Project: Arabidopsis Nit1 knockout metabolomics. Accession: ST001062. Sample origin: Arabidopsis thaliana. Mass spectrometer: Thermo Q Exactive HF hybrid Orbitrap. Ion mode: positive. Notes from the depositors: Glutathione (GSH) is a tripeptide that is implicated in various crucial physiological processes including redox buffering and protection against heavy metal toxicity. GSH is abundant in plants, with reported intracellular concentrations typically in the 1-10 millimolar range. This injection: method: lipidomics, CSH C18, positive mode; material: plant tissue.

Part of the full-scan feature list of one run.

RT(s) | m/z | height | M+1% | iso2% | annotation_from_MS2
304 | 413.378 | 4.4e7 | 33 | 6 |
305 | 796.594 | 1.3e8 | 51 | 15 |
305 | 801.549 | 4.3e7 | 51 | 16 |
305 | 617.515 | 1.6e7 | 43 | 11 | C39H69O5+
306 | 149.024 | 2.0e7 | - | - | C8H5O3+
308 | 810.602 | 4.5e7 | 51 | 15 | C46H84NO8P [M+H]+
308 | 716.524 | 5.7e8 | 45 | 11 | PE 34:2, C39H74NO8P [M+H]+
308 | 746.571 | 1.6e7 | 45 | 11 |
308 | 179.128 | 6.0e6 | - | - |
310 | 784.586 | 7.4e8 | 49 | 13 |
310 | 196.143 | 7.8e6 | 12 | - |
310 | 923.518 | 5.6e6 | 81 | 41 |
312 | 742.539 | 6.2e7 | 46 | 13 | PE 36:3, C41H76NO8P [M+H]+
312 | 960.663 | 4.1e7 | 55 | 21 |
312 | 965.618 | 1.5e7 | 57 | 17 |
312 | 822.610 | 6.1e6 | 55 | 17 |
312 | 445.368 | 6.7e6 | 34 | 5 | C29H49O3+
312 | 149.024 | 2.2e7 | - | - | C8H5O3+
313 | 919.559 | 6.0e6 | 61 | 20 |
315 | 430.381 | 1.8e7 | 30 | - |
315 | 577.520 | 1.3e7 | 40 | 9 | C37H69O4+
315 | 766.560 | 9.6e6 | 45 | - | PG 34:1, C40H77O10P [M+NH4]+
315 | 429.373 | 8.5e6 | - | - |
315 | 885.554 | 6.5e6 | 65 | - |
315 | 907.523 | 2.2e8 | 73 | 40 |
317 | 772.586 | 4.4e7 | 46 | 12 | C43H82NO8P [M+H]+
317 | 149.023 | 2.2e7 | - | - | C8H5O3+
318 | 929.504 | 6.8e6 | 76 | 40 |
318 | 768.555 | 1.7e7 | 47 | 15 |
318 | 397.383 | 1.2e7 | 33 | 5 |
318 | 392.778 | 5.4e6 | 55 | - |
319 | 716.523 | 7.4e6 | 40 | 10 | PE 34:2, C39H74NO8P [M+H]+
319 | 812.617 | 5.5e6 | 49 | - | C46H87NO8P+
319 | 784.549 | 1.2e7 | 48 | 12 |
319 | 742.539 | 2.2e8 | 47 | 12 | PE 36:3, C41H76NO8P [M+H]+
319 | 798.602 | 3.3e7 | 50 | 14 | C45H85NO8P+
319 | 764.521 | 7.7e6 | 50 | 10 | C41H76NO8P [M+Na]+
322 | 734.571 | 3.1e7 | 43 | 11 |
322 | 149.024 | 2.6e7 | - | - | C8H5O3+
322 | 391.285 | 7.9e6 | - | - |
322 | 915.603 | 1.8e7 | 53 | 15 |
322 | 910.647 | 1.1e7 | 56 | 16 |
325 | 632.525 | 3.5e7 | 46 | 11 | DG 36:5, C39H66O5 [M+NH4]+
326 | 782.567 | 6.8e6 | 51 | - |
327 | 760.586 | 8.6e8 | 47 | 12 | C42H82NO8P [M+H]+
327 | 772.594 | 2.0e8 | 47 | 13 |
327 | 936.663 | 5.9e7 | 54 | 17 |
327 | 579.535 | 4.1e7 | 41 | 9 | C37H71O4+
327 | 768.575 | 2.8e7 | 43 | 12 | PG 34:0, C40H79O10P [M+NH4]+
327 | 313.274 | 1.6e7 | 19 | 1 | C19H37O3+
327 | 339.290 | 1.3e7 | 22 | - |
327 | 575.504 | 1.2e7 | 45 | - | C37H67O4+
327 | 730.539 | 1.0e7 | 45 | 12 | PE 35:2, C40H76NO8P [M+H]+
327 | 941.618 | 1.0e7 | 63 | 21 |
327 | 190.143 | 8.6e6 | - | - |
327 | 751.550 | 7.7e6 | 52 | 14 |
327 | 311.258 | 7.5e6 | 20 | - |
327 | 593.515 | 6.6e6 | 39 | 19 |
327 | 337.274 | 6.0e6 | 23 | - |
327 | 190.149 | 5.9e6 | 12 | - |
328 | 777.549 | 2.8e7 | 48 | 13 |
332 | 798.610 | 1.7e7 | 48 | - |
332 | 803.565 | 1.2e7 | 49 | 12 |
333 | 907.523 | 6.3e7 | 73 | 38 |
333 | 149.024 | 2.6e7 | - | - | C8H5O3+
333 | 494.566 | 4.5e7 | 39 | 7 | C34H72N+
336 | 786.602 | 4.5e8 | 49 | 14 | C44H85NO8P+
336 | 808.584 | 1.5e7 | 50 | 13 |
336 | 962.679 | 7.3e6 | 62 | 19 |
338 | 812.617 | 1.9e7 | 52 | 15 | C46H87NO8P+
338 | 718.539 | 1.4e7 | 44 | 10 | PE 34:1, C39H76NO8P [M+H]+
338 | 967.634 | 7.0e6 | 61 | 16 |
339 | 149.024 | 2.7e7 | - | - | C8H5O3+
340 | 803.565 | 1.7e7 | 50 | 15 |
340 | 798.610 | 9.3e6 | 54 | 14 |
344 | 749.624 | 1.7e7 | 58 | 18 |
344 | 891.528 | 7.5e6 | 72 | 39 |
344 | 789.616 | 7.0e6 | 57 | 18 |
345 | 784.661 | 2.8e7 | 57 | 17 |
346 | 744.555 | 6.0e7 | 47 | 12 |
346 | 774.602 | 1.0e7 | 49 | 14 |
346 | 766.537 | 5.9e6 | 43 | 12 |
346 | 149.024 | 2.3e7 | - | - | C8H5O3+
347 | 812.618 | 9.8e6 | 51 | - | C46H87NO8P+
351 | 613.481 | 2.2e7 | 40 | 9 |
351 | 608.526 | 4.4e7 | 43 | 10 |
352 | 639.497 | 7.1e6 | 42 | 9 |
352 | 784.661 | 6.0e6 | - | - |
352 | 634.541 | 1.6e7 | 45 | 16 |
353 | 751.563 | 3.0e7 | 26 | 3 |
353 | 764.575 | 2.1e7 | 53 | - |
353 | 553.539 | 7.0e6 | - | - |
353 | 534.525 | 6.2e6 | 39 | - | Cer 35:1;O2, C35H69NO3 [M+H-H2O]+
355 | 663.455 | 2.2e8 | 47 | 11 |
355 | 680.481 | 9.0e7 | 46 | 12 |
355 | 750.559 | 5.9e7 | - | - |
355 | 708.514 | 1.9e7 | 53 | 14 |
355 | 552.536 | 1.8e7 | - | - | Cer 35:1;O2, C35H69NO3 [M+H]+
355 | 685.436 | 1.7e7 | 49 | 12 |
355 | 574.518 | 6.0e6 | 33 | 8 | C35H69NNaO3+
